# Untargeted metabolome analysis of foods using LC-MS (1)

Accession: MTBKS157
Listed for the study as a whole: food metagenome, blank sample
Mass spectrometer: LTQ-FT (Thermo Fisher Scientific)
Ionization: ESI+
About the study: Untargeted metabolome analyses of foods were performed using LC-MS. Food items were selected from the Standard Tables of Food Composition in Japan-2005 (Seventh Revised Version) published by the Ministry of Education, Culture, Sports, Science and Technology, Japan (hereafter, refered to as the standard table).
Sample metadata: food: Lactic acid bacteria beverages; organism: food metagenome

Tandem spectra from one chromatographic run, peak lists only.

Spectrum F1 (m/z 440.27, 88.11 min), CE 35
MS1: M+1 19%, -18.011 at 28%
LARGE: [422.2202]
MEDIUM: [339.3788 357.1414 360.2958 394.0342 404.1914 404.9908 406.1476 421.1706 430.8125]

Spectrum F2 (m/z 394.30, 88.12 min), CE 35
LARGE: [149.9212 178.8644 209.1894 227.2753 229.2682 235.0282 304.3541 327.2453 341.2520 345.1487]

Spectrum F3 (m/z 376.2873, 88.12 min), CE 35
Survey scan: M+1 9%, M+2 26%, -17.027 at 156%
LARGE: [341.2517 359.3839]
MEDIUM: [229.1541 242.8889 270.0575 325.1076 327.2320 335.4045 361.1982 367.2787]

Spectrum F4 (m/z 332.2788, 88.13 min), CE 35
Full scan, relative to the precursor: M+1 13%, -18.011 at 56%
LARGE: [279.0969 283.2043 291.0459 297.2079 314.0772 315.0150]
MEDIUM: [161.0630 273.3141 301.3162 303.7115]

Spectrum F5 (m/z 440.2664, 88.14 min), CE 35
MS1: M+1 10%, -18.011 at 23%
LARGE: [369.1393 383.7816 387.3604 421.9330]
MEDIUM: [132.8795 199.2321 408.9477 423.2364]

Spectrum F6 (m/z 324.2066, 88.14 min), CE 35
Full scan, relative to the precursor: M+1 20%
LARGE: [268.1262]

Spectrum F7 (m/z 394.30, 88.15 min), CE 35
LARGE: [155.0758 198.9449 358.4378 359.2638 362.8965 376.1706 377.8160]
MEDIUM: [345.0633 365.9098 377.1227]

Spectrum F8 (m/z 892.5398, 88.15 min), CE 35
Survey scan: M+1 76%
LARGE: [716.9156 771.6497 875.0048]
MEDIUM: [291.0549 298.9648 373.2010 499.4333 611.4794 683.4042 875.6216]

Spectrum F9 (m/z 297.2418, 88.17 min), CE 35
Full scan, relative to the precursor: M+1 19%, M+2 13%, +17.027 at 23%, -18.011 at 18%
LARGE: [279.2479]
MEDIUM: [239.1029 243.1768 261.2015]
SMALL: [182.9848 197.1396 211.2263 224.9779 237.1210 251.0316]

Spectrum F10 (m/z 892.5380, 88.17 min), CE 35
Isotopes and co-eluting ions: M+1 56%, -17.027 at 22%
LARGE: [875.2559]
MEDIUM: [373.1609 417.3113 523.5169 533.1894 594.4507 617.0041 655.4402 708.6259 862.6578]

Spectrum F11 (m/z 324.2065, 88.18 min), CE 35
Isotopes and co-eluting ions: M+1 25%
LARGE: [268.2529]
SMALL: [212.1628]

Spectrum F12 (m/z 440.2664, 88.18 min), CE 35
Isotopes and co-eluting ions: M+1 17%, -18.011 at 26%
LARGE: [422.1797]
MEDIUM: [154.9345 175.0250 214.0887 240.0914 277.3395 342.0423 386.9050 390.9618 395.3967]

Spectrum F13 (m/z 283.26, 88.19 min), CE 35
LARGE: [247.2910 265.2598]
MEDIUM: [132.9970 156.8488 165.0822 182.8636 223.2350 224.1157 225.0936 234.8355]

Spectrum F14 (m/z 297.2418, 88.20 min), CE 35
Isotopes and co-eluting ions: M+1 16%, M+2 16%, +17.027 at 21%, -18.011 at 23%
LARGE: [279.2195]
MEDIUM: [238.9691]
SMALL: [183.1425 196.9353]

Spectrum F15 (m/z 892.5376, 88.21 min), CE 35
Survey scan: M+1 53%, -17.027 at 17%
LARGE: [875.4378]
MEDIUM: [311.2434 373.0689 397.0782 464.1092 491.0954 593.3885 748.7065 769.5000 787.3311]

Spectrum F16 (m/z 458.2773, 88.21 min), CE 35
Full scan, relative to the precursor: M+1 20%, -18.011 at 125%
LARGE: [422.2920 440.2780]
MEDIUM: [337.1351 346.2253 380.7647 389.3839 390.4002 407.2226 412.2502 441.0974]

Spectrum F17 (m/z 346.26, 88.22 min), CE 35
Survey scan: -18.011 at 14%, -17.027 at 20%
LARGE: [235.1568 279.3463 328.1921 328.9533]
MEDIUM: [121.0367 219.1422 251.2809 253.1525 269.1602 293.3135]

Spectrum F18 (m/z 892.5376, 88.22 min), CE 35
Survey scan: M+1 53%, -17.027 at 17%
LARGE: [788.3441 876.3691]
MEDIUM: [335.1043 373.3267 381.9727 399.9585 638.2805 683.2054 835.7790 875.3964]

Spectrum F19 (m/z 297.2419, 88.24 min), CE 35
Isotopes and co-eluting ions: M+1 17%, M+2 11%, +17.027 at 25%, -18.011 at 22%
LARGE: [279.2223]
MEDIUM: [239.1416 243.1343 261.2426]
SMALL: [165.1712 211.0160 237.0916 251.1331]

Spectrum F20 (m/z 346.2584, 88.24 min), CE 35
LARGE: [196.8945 275.2086 279.3083 297.0537 327.6849 329.2083]
MEDIUM: [153.1565 162.9129 261.2360 315.0525]

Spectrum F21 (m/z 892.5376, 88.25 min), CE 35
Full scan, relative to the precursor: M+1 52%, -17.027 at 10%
LARGE: [875.3821 876.3825]
MEDIUM: [327.3383 353.1706 373.2651 374.2103 550.3292 681.9273 860.9449 873.6568]

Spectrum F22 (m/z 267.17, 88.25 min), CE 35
LARGE: [210.9021]
MEDIUM: [98.8586 154.8702 249.1099]

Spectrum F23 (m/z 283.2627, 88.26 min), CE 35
LARGE: [247.3050 265.2571]
MEDIUM: [97.0345 135.0839 149.1175 163.1503 164.9202 211.0735 225.0368 266.1460]

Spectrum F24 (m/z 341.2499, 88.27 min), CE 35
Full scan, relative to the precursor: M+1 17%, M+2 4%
LARGE: [325.2313]
MEDIUM: [307.3094]
SMALL: [200.1973 301.1602]

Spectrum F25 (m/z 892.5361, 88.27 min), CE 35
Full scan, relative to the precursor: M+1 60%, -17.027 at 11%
LARGE: [876.3719]
MEDIUM: [355.1532 374.3080 402.7610 489.4222 506.1396 613.4663 638.1678 788.3196 875.0796]

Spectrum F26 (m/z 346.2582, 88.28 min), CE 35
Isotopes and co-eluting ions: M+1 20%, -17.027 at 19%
LARGE: [137.1635 166.9870 211.0267 213.2417 219.1937 223.1004 226.8559 253.2632 293.3498 329.7509]

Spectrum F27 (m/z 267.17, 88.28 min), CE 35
LARGE: [210.8929]
MEDIUM: [98.8896 154.8794 249.1706]

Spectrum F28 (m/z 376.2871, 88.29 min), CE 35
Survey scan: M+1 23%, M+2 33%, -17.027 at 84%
LARGE: [327.2011 341.1318 358.0049 358.9789]
MEDIUM: [207.1976 285.1055 298.9972 335.3489 345.3116 355.1754]

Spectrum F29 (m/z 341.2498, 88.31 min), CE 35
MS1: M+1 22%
LARGE: [325.2057]
MEDIUM: [307.2580 323.3244 326.0687]
SMALL: [110.8870 134.9314 215.0643 301.1820 301.8578]

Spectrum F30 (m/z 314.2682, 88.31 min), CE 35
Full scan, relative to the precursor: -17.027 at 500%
LARGE: [297.3444]
MEDIUM: [279.3232 283.2123]
SMALL: [265.2128 272.8455 278.1070 285.2823]

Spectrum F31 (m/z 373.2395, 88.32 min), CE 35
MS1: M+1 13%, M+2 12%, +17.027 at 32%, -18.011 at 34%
LARGE: [355.1513 355.9852]
MEDIUM: [175.1737 242.9673 279.2537 295.2251 324.2273 331.0582 342.3548 363.8079]

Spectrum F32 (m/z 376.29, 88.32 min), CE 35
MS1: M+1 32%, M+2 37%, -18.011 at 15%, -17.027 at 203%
LARGE: [341.2248]
MEDIUM: [181.0421 227.2313 299.0635 327.2071 330.2210 332.6710 335.0934 344.9347 359.3218]

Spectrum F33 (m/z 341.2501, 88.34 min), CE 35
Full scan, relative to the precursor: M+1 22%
LARGE: [323.2841]

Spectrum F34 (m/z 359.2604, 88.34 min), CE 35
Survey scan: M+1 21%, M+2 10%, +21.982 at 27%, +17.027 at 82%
LARGE: [341.3557]
MEDIUM: [265.2824]
SMALL: [150.8844]

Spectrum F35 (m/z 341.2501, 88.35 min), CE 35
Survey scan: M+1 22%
LARGE: [325.3978]
MEDIUM: [293.9562 301.3636 302.0320 324.7701]
SMALL: [157.0677]

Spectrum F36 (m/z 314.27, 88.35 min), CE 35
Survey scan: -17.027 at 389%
LARGE: [297.1334]
MEDIUM: [248.1565 295.9040]

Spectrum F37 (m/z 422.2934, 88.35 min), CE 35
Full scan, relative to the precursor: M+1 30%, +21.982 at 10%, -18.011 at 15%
LARGE: [173.0370 265.3199 275.2547 337.1584 343.3421 353.1259 355.0900 373.1201 386.8300 404.3305]

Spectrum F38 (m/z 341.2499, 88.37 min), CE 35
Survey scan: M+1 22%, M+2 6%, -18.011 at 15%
LARGE: [323.3518]
SMALL: [157.1270 247.1949 305.2374]

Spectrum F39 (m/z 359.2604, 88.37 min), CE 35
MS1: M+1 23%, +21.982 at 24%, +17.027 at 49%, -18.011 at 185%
LARGE: [341.3453]
MEDIUM: [251.2567 265.2735]
SMALL: [323.3727]

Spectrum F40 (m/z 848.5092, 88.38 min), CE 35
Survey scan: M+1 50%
LARGE: [831.2098]
MEDIUM: [265.1346 315.1439 510.9502 549.0409 727.7138 743.2641 831.8106]
SMALL: [394.4388 681.3900]

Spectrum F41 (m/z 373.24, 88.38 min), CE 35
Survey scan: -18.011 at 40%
LARGE: [355.1857]
MEDIUM: [180.9662 211.1337 239.1414 247.1007 253.2289 261.9854 265.2598 279.2532 356.2167]

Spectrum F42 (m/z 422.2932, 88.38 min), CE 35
LARGE: [357.4380 404.1322 405.4589]
MEDIUM: [168.9809 221.0518 261.0687 353.0428 384.2978 386.7208 387.4052]

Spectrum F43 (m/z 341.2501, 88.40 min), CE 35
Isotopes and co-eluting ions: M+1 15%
LARGE: [323.2932]
MEDIUM: [135.0685 156.8166 305.1918]
SMALL: [317.9329]

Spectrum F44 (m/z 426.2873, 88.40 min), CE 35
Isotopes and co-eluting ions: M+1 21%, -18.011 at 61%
LARGE: [380.0538 391.3634 408.0221]
MEDIUM: [365.3516 366.1407 377.1925 390.3007 395.2331 409.1513 417.3614]

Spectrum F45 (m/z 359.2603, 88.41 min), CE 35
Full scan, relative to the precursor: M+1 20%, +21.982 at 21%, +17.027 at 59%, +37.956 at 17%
LARGE: [341.2952]
MEDIUM: [229.1140 247.2632]
SMALL: [106.9669 191.0161 213.8632]

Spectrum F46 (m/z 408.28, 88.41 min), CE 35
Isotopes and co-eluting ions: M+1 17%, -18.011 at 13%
LARGE: [121.0337 127.0558 160.8992 229.1588 273.2488 323.3489 356.9518 377.1129 390.1167 393.7394]

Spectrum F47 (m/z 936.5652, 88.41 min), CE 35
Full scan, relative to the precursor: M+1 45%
LARGE: [593.1649 769.0888 919.5294]
MEDIUM: [309.2900 373.1478 401.4093 485.1042 637.2695 815.6710 901.0510]

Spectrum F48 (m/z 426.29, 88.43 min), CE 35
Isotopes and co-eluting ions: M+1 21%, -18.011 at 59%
LARGE: [339.2670 408.2379 409.2417]
MEDIUM: [168.9799 281.2774 377.1212 380.1637 390.1618 391.3341 403.3285]

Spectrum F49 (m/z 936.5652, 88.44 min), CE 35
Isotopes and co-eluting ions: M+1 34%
LARGE: [919.4630]
MEDIUM: [336.8968 355.1768 373.1798 401.3701 460.9312 463.0363 465.4991 485.4909 534.5140]

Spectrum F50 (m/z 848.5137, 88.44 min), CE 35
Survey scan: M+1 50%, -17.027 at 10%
LARGE: [831.3630]
MEDIUM: [313.3237 441.3361 637.2838 743.7851 787.5740]
SMALL: [484.7861 675.4323 699.3975 792.1924]

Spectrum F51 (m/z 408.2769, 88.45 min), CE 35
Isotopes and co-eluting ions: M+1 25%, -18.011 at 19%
LARGE: [186.8463 265.2667 330.9433 363.0286 365.3039 369.6776 373.0907]
MEDIUM: [143.0117 194.2012 358.6892]

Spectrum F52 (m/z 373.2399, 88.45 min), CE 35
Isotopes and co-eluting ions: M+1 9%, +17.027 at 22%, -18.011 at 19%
LARGE: [355.2494]
MEDIUM: [207.2645 220.9852 243.0536 265.1438 279.1281 281.3004 283.1136 291.1540 328.8857]

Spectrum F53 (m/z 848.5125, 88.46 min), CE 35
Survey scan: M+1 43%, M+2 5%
LARGE: [831.2896]
MEDIUM: [637.2941 727.3244]
SMALL: [315.1912 373.2640 505.2097]

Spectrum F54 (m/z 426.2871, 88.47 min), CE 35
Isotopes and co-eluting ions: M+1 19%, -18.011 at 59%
LARGE: [408.1583 409.4266]
MEDIUM: [155.1109 263.2074 339.3058 357.1471 361.1974 376.8024 395.8405 407.4554]

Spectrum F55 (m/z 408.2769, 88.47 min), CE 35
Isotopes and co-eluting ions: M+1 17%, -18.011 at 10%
LARGE: [358.8944 390.2389 391.1874]
MEDIUM: [243.1761 281.1154 323.3425 341.3247 358.0837 372.9970 374.3148]

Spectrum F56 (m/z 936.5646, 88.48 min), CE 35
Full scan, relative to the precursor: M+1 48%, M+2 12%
LARGE: [919.4960]
MEDIUM: [373.4355 453.2029 529.2927 636.9684 681.4482]
SMALL: [417.2010 445.3242 771.5721]

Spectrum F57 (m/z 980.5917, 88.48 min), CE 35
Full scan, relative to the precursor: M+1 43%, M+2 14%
LARGE: [963.3908]
MEDIUM: [373.3094 401.1313 445.2013 488.7128 593.5755 847.5110 858.6585 919.5213 923.8191]

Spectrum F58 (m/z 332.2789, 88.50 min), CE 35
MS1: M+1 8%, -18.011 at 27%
LARGE: [227.0144 279.2592 314.2258 315.0875]
MEDIUM: [94.8597 176.9869 261.2580 273.2554 278.0710 323.9924]

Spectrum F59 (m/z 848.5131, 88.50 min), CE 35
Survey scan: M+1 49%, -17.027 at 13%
LARGE: [831.3452 832.3771]
MEDIUM: [295.0483 374.1872 447.4453 548.3025 567.5906 727.1359 743.3860 764.7402]

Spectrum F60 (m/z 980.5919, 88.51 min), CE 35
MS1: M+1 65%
LARGE: [327.1017 963.2954]
MEDIUM: [373.3943 400.9588 484.3204 485.3060 637.2419 699.1562 859.7243 876.4077]

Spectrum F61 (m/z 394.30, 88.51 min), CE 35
LARGE: [267.2805 274.3222 341.3370 363.4458 376.2003 377.1397]
MEDIUM: [250.1917 251.2613 343.2169 349.3028]

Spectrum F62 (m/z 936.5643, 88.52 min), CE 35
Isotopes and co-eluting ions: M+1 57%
LARGE: [655.2435 832.5089 920.3499]
MEDIUM: [312.2629 352.2934 549.8962 902.3798]

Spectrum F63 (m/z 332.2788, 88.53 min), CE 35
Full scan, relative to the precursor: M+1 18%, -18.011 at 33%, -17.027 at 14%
LARGE: [279.3343 297.2039 314.3259 315.2041]
MEDIUM: [154.9424 176.1960 203.1364 239.0300 255.1494 283.1180]

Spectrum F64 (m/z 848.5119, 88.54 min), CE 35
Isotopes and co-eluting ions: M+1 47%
LARGE: [373.1086 788.6633]
MEDIUM: [418.2632 461.1470 490.9530 568.6633 733.0491 769.7834 831.2313 832.5562]

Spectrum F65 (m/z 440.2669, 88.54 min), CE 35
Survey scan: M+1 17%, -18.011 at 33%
LARGE: [187.1464 223.1697 277.2892 296.7321 298.2976 353.3358 422.3285]
MEDIUM: [295.2461 382.3471 404.9451]

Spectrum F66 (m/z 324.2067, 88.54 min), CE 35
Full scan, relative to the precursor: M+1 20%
LARGE: [268.2492]

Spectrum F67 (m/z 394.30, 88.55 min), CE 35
LARGE: [291.2985 345.2414 353.1362 356.2746 376.1369 377.3050]
MEDIUM: [248.2892 323.2436 341.0487 359.0517]

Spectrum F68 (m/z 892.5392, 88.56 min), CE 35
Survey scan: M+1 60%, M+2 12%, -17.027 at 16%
LARGE: [875.2923]
MEDIUM: [251.1136 265.2669 313.1989 507.4297 523.1293 633.0054 699.3979 771.4118 831.5533]

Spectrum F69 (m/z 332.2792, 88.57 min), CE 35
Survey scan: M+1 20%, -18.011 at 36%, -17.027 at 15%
LARGE: [279.0497 297.1246 314.8701]
MEDIUM: [155.1449 169.0332 197.2400 227.1118 241.2903 283.2375 304.3545]

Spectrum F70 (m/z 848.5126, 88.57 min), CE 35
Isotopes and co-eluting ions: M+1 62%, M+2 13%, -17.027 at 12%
LARGE: [831.2565 832.4083]
MEDIUM: [445.2736 727.3143]
SMALL: [415.2701 418.0967 429.2283 524.0900 594.0599 709.3414]

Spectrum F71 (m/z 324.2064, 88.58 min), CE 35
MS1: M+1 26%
LARGE: [268.1691]
SMALL: [212.0448]

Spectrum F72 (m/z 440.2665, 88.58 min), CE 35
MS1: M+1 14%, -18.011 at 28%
LARGE: [422.3248]
MEDIUM: [161.1887 293.2524 311.1094 353.4378 395.3665 404.7204 409.3519 421.4279 423.0285]

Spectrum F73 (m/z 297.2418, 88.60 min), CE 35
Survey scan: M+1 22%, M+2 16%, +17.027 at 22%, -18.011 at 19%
LARGE: [279.1707]
MEDIUM: [138.8909 227.1368 239.2462 243.0451 260.9213]
SMALL: [183.0996 197.1004 199.1675 251.1204]

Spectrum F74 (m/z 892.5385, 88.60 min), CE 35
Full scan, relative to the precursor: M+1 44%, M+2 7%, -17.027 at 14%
LARGE: [875.4223]
MEDIUM: [373.2863 440.9955 725.1061 771.4917 831.2200]
SMALL: [271.3415 417.1978]

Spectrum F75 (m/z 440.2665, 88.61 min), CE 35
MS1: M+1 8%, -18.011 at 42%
LARGE: [273.1354 277.1088 353.3431 366.6684 387.1575 404.0852 421.8581 431.2569]
MEDIUM: [378.2304 389.1997]

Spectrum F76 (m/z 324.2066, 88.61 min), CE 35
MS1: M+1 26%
LARGE: [268.1236]
SMALL: [212.1176]

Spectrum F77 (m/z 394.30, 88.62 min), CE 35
LARGE: [199.1696 253.1268 263.9666 348.2354 359.0595 376.0628 377.2098]
MEDIUM: [159.1425 169.0153 187.2397]

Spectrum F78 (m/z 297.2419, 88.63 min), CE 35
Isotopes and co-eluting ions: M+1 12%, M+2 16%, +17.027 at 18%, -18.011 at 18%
LARGE: [279.1595]
MEDIUM: [197.1914 239.2113 243.0883]
SMALL: [211.1510 225.1569 237.1954 251.1349 260.8987]

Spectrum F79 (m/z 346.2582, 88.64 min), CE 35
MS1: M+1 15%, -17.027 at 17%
LARGE: [279.2624 293.3120 328.3281 329.2958]
MEDIUM: [153.0420 221.1506 252.9277 301.1366 310.2457 334.4099]

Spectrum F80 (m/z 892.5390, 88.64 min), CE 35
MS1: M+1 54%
LARGE: [598.5981 863.5247 875.4001 876.3458]
MEDIUM: [374.1019 397.2192 417.2242 551.1934 611.0792 640.0765]

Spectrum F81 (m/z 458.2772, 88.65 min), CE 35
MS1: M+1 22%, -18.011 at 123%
LARGE: [409.2896 435.8477 440.1926]
MEDIUM: [303.7004 332.2163 364.1082 416.9376 423.0019 439.1379 441.2121]

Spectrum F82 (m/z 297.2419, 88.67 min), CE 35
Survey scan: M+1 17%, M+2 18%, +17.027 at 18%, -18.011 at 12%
LARGE: [279.2658]
MEDIUM: [196.9626 211.1496 225.0160 239.1283 243.0164 261.0880]
SMALL: [168.8904 199.2537 213.1658]

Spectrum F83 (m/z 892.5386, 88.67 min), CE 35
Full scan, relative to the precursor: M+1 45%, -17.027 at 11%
LARGE: [875.4888 876.3655]
MEDIUM: [314.1670 399.2920 404.1541 523.1791 549.9884 594.2078 733.6249 771.1172]

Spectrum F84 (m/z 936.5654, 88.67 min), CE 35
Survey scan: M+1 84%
LARGE: [611.2321 919.3619 920.1998]
MEDIUM: [355.0366 374.3211 507.2339 618.3900 656.3561 858.2440 891.1272]

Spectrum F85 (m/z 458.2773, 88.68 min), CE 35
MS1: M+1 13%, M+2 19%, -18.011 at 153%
LARGE: [427.1211 440.1519]
MEDIUM: [135.0164 158.9639 288.0710 365.8002 368.9689 429.4284 441.0020 446.8228]

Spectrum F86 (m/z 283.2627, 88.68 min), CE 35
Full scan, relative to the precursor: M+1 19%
LARGE: [265.2229]
MEDIUM: [140.9852 163.0869 173.1196 206.9715 237.1245 247.2794]
SMALL: [92.9610 94.9593 151.0378]

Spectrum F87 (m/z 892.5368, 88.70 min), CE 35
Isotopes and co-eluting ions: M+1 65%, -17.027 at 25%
LARGE: [875.1528 876.2095]
MEDIUM: [309.2232 459.4334 549.3575 656.5806 682.4742 772.5655 821.0465 835.6170]

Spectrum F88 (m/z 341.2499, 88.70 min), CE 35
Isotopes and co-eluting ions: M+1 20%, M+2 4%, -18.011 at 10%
LARGE: [325.2652]
SMALL: [249.2395 307.3777 312.1675]

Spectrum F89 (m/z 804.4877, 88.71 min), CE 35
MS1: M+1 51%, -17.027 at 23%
LARGE: [787.2954]
MEDIUM: [505.3846 545.9795 658.4386 683.3086]
SMALL: [309.1856 325.1396 551.2036 567.1647 581.2737]

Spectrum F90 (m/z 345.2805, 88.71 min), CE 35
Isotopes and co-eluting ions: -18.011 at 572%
LARGE: [237.2509 275.2211 279.2460 293.2717 310.0984 328.1362 329.1293]
MEDIUM: [246.0837 297.0349 314.9361]

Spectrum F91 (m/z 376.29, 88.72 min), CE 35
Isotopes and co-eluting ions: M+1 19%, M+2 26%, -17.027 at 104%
LARGE: [327.2402 341.2639 359.0832]
MEDIUM: [245.1886 323.2571 326.2199 331.3738 332.2999 345.1412 358.3923]

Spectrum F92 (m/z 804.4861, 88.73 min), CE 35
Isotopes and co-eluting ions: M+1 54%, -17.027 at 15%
LARGE: [787.3478]
MEDIUM: [373.3862 683.1970]
SMALL: [592.9062 612.2585 636.8766 699.3564 786.7075]

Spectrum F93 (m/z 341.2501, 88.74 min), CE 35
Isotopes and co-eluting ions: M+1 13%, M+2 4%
LARGE: [325.1727]
SMALL: [249.2260 301.2902 307.2668]

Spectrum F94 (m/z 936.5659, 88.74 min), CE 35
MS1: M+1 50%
LARGE: [461.9111 648.6182 804.3409 813.9151 816.3019 919.6750 920.3558]
MEDIUM: [506.3649 551.9939 867.0515]

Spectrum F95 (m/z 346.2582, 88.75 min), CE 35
LARGE: [328.2116]
MEDIUM: [119.0642 151.1451 223.1865 227.2143 275.2366 279.3340 293.3315 296.7802 328.9315]

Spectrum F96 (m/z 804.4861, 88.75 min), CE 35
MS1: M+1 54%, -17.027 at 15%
LARGE: [373.8073 682.3941 787.2622 788.2036]
MEDIUM: [312.3122 497.8154 683.3653 700.0886 743.5791 788.9058]

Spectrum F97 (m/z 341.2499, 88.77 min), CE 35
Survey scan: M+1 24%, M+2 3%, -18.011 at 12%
LARGE: [323.3540]
SMALL: [305.3090]

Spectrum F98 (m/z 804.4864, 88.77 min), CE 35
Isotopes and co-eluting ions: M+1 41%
LARGE: [787.4412]
MEDIUM: [309.1896 353.1905 683.5294 699.4444]
SMALL: [251.2355 461.1862 637.2242 743.5056 768.7964]

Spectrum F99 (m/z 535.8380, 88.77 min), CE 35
LARGE: [431.3080 499.4958 517.0448]
MEDIUM: [403.1734 437.2687 445.6908 483.3909 487.8079 494.1129 525.8703]

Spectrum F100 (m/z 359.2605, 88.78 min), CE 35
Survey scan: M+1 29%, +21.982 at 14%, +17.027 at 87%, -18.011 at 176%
LARGE: [341.2372]
MEDIUM: [233.1287 265.3260]
SMALL: [247.3123 323.3939 342.3276]

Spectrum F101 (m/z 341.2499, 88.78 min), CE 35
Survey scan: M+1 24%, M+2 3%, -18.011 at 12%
LARGE: [325.2203]
MEDIUM: [307.3421]

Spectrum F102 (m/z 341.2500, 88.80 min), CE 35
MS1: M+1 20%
LARGE: [323.3427]
SMALL: [247.3046 305.2748]

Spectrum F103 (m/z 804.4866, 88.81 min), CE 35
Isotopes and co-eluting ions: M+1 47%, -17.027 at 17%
LARGE: [787.2661 788.4222]
MEDIUM: [683.5065]
SMALL: [251.2378 309.1472 373.1881 637.4270 684.4133 699.2084 743.1229]

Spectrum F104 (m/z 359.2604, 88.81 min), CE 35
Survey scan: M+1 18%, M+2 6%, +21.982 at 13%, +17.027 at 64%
LARGE: [251.1778 341.3331]
MEDIUM: [265.2546 323.2600]
SMALL: [217.0852 233.1564]

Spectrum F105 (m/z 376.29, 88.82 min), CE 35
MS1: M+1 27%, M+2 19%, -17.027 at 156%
LARGE: [262.0659 341.0991]
MEDIUM: [224.9777 252.7745 281.2080 322.9868 327.1322 358.7592]

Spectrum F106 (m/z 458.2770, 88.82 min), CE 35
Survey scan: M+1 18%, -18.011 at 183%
LARGE: [439.9146 440.8974]
MEDIUM: [243.1967 324.2594 387.1360 391.0656 394.7961 404.1410 408.9917 415.3081]

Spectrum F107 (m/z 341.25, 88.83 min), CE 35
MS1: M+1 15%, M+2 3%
LARGE: [323.3484]
SMALL: [247.1062 305.3339]

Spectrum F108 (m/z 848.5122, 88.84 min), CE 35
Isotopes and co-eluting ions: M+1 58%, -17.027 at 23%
LARGE: [831.3887]
MEDIUM: [549.0933 725.0993 787.6107]
SMALL: [417.0400 727.3671]

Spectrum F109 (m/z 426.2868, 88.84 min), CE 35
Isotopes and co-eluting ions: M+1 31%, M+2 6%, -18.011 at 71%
LARGE: [391.3160 408.2239 409.4708]
MEDIUM: [245.3075 332.7227 357.1663 366.1233 367.3243 385.1278 406.9240]

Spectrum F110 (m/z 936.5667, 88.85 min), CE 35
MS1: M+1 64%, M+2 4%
LARGE: [353.3014 919.4444]
MEDIUM: [311.1446 339.1078 373.1000 398.9298 453.1509 635.1840 739.8276 875.5739]

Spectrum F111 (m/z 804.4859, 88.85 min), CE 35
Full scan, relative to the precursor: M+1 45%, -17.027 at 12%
LARGE: [787.2557 788.3449]
MEDIUM: [266.9606 313.0068 372.9400 416.9260 507.8552 592.9341 683.3405 771.4770]

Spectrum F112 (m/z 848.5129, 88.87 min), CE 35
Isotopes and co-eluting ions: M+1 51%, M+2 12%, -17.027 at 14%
LARGE: [831.3555]
MEDIUM: [373.2029 593.2375 726.8748 727.5446]
SMALL: [416.8248 504.8640 631.4700 742.6054 829.8748]

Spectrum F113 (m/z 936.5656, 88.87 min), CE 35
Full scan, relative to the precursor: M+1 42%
LARGE: [919.3845]
MEDIUM: [357.0368 373.2240 489.8869 593.3532 681.1547 699.7081 706.2498 797.4051 815.3386]

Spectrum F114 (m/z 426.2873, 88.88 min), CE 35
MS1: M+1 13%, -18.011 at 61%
LARGE: [408.2656 409.3603]
MEDIUM: [181.1869 245.1023 281.2500 303.0247 357.3984 385.9133 391.1828 397.9745]

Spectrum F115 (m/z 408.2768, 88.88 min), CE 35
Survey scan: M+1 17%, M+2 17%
LARGE: [327.9059 373.2710 390.3676]
MEDIUM: [218.8862 231.2506 335.2295 341.1183 343.3040 359.1635 391.3747]

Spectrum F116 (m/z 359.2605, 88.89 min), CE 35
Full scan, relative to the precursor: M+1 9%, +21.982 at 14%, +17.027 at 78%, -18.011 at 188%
LARGE: [341.2433]
MEDIUM: [247.2784 251.2589 265.1894]
SMALL: [245.0199 315.2491]

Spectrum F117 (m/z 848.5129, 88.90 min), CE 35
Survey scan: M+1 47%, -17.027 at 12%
LARGE: [831.4135]
MEDIUM: [397.4658 429.2243 447.4443 507.4446 727.3643 743.6261 787.1179]
SMALL: [445.3407 515.1448]

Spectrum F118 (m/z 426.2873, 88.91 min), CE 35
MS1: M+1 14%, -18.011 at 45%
LARGE: [408.1838 409.3607]
MEDIUM: [222.9541 309.3633 313.3465 338.8469 369.2517 376.8575 380.0123 391.4193]
